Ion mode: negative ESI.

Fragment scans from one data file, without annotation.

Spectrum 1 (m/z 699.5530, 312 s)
major (40-100%) | 699.545
minor (0-10%) | 140.008, 419.249, 655.455, 681.499

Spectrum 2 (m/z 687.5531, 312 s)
major (40-100%) | 687.544
minor (0-10%) | 140.008

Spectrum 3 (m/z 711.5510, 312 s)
major (40-100%) | 711.552
minor (0-10%) | 202.402, 253.212, 693.510

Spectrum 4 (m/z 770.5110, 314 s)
major (40-100%) | 688.539, 770.511
moderate (10-40%) | 682.503, 685.512, 688.531
minor (0-10%) | 221.950, 582.506, 674.391, 698.463, 755.528

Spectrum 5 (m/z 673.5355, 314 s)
major (40-100%) | 151.998, 659.517
moderate (10-40%) | 645.440, 645.472

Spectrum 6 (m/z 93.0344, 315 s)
major (40-100%) | 93.034
moderate (10-40%) | 65.040

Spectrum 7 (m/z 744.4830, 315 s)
major (40-100%) | 659.521, 744.482
moderate (10-40%) | 682.489
minor (0-10%) | 236.980, 280.230, 281.245, 653.094, 657.519, 682.470

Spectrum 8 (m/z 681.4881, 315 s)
major (40-100%) | 681.481
moderate (10-40%) | 336.316
minor (0-10%) | 256.233, 441.174, 566.893, 663.511

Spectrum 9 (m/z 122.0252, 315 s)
major (40-100%) | 60.018, 61.990, 90.013, 92.032

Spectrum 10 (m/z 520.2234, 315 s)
major (40-100%) | 152.998, 281.250, 435.274
moderate (10-40%) | 145.041, 238.213, 419.847

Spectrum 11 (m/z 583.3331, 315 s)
major (40-100%) | 61.986, 509.334
moderate (10-40%) | 281.241, 282.246, 283.254, 284.260, 436.252
minor (0-10%) | 152.991, 435.256, 462.255

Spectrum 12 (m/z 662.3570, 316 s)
major (40-100%) | 141.014
moderate (10-40%) | 140.008
minor (0-10%) | 78.954, 250.141, 407.148, 433.221, 467.488, 600.127

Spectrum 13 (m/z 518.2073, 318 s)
major (40-100%) | 61.985, 152.987, 279.232
moderate (10-40%) | 123.001, 238.081, 279.218, 362.276, 433.218, 518.203

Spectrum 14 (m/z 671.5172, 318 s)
major (40-100%) | 151.993, 152.000
moderate (10-40%) | 157.047, 301.211, 431.249, 608.338

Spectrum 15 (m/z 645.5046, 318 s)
major (40-100%) | 121.941, 609.359, 631.455

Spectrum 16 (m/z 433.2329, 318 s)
major (40-100%) | 152.991
moderate (10-40%) | 78.961
minor (0-10%) | 59.009, 59.012, 61.982, 78.954, 140.094, 243.110, 399.162

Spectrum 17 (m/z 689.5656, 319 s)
major (40-100%) | 689.567
minor (0-10%) | 253.222, 427.201, 651.425, 653.417

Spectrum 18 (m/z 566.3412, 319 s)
major (40-100%) | 281.252
moderate (10-40%) | 506.324
minor (0-10%) | 267.232, 492.320

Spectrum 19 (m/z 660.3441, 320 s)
major (40-100%) | 78.957, 140.011, 141.012
moderate (10-40%) | 658.425

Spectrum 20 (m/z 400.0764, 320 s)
major (40-100%) | 61.985

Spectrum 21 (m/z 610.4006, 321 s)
major (40-100%) | 311.286, 536.362
minor (0-10%) | 224.068, 293.197, 411.118, 454.169, 514.297, 575.251

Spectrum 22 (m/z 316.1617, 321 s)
major (40-100%) | 143.116, 169.092, 187.101, 256.229
moderate (10-40%) | 61.988, 102.002, 112.072, 124.037, 187.098, 298.054

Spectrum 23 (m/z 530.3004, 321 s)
major (40-100%) | 255.226
moderate (10-40%) | 480.310
minor (0-10%) | 149.043, 169.048, 252.020, 267.962, 462.279

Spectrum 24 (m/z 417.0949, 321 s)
major (40-100%) | 61.989
minor (0-10%) | 59.010, 59.018, 149.984, 192.054

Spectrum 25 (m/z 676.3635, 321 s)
major (40-100%) | 113.027, 157.040, 504.328
moderate (10-40%) | 61.987, 97.007, 152.946, 254.017, 279.233, 359.915, 415.171

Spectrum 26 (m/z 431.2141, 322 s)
major (40-100%) | 59.013
moderate (10-40%) | 61.992, 149.009, 152.993
minor (0-10%) | 123.062, 353.220

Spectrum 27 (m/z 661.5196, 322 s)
major (40-100%) | 661.526
minor (0-10%) | 140.006, 141.016

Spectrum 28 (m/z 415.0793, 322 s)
major (40-100%) | 61.988

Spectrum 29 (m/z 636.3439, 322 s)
major (40-100%) | 141.018
moderate (10-40%) | 59.014, 116.976, 480.325
minor (0-10%) | 112.983, 228.210, 262.871, 336.031, 471.169, 608.328

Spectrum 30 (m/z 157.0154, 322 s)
major (40-100%) | 41.997
moderate (10-40%) | 59.012, 97.001, 114.026
minor (0-10%) | 59.024, 71.024
